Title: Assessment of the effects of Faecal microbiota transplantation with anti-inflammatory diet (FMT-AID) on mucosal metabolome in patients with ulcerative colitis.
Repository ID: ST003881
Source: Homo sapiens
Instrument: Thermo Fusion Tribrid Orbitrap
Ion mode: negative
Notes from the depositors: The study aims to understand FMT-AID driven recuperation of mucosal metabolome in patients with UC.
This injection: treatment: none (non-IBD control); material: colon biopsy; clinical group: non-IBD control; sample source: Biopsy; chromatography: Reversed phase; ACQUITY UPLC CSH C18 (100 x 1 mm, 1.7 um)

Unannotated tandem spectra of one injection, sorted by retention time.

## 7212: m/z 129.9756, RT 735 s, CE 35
Intense, above 50% of base peak: 61.9879 | Faint, below 15%: 88.0399,124.8170,76.3743,79.1549,51.6748,57.6324,84.1276,128.3262,105.7047,60.3223

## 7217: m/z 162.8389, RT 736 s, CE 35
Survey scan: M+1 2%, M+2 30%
Intense, above 50% of base peak: 162.8384 | Faint, below 15%: 94.9245,52.4528,119.8176,94.5929,95.5465,137.9254,88.6920

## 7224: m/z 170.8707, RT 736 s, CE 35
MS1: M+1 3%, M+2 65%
Intense, above 50% of base peak: 126.8805 | Faint, below 15%: 102.9564,125.8725

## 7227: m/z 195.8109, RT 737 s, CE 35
Intense, above 50% of base peak: 160.8415 | Moderate, 15-50%: 195.8103 | Faint, below 15%: 164.8357

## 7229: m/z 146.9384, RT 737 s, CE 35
Intense, above 50% of base peak: 61.9879 | Faint, below 15%: 102.9315,102.9373,102.9482

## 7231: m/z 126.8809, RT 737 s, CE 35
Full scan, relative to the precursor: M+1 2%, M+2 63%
Intense, above 50% of base peak: 101.9186,117.1317

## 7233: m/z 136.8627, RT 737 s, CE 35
Intense, above 50% of base peak: 136.8623 | Faint, below 15%: 99.9252,93.0340,92.9195,83.0864

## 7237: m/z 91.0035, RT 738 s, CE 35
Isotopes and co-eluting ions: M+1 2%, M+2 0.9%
Intense, above 50% of base peak: 82.6506,55.4500,82.3292,87.5275

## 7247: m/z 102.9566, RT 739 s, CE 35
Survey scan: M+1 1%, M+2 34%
Intense, above 50% of base peak: 79.9820,63.0231,95.9382,101.0260

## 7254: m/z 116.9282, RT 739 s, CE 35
Intense, above 50% of base peak: 99.9253,116.9279 | Faint, below 15%: 100.9254

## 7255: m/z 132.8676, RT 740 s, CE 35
Intense, above 50% of base peak: 132.8672,115.9202 | Moderate, 15-50%: 100.9331 | Faint, below 15%: 99.9253,102.9315

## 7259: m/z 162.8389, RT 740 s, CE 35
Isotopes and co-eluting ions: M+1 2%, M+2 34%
Intense, above 50% of base peak: 162.8384 | Faint, below 15%: 94.9245,118.9919,61.9878,148.0330,145.0413,155.1722,82.9907,101.1329
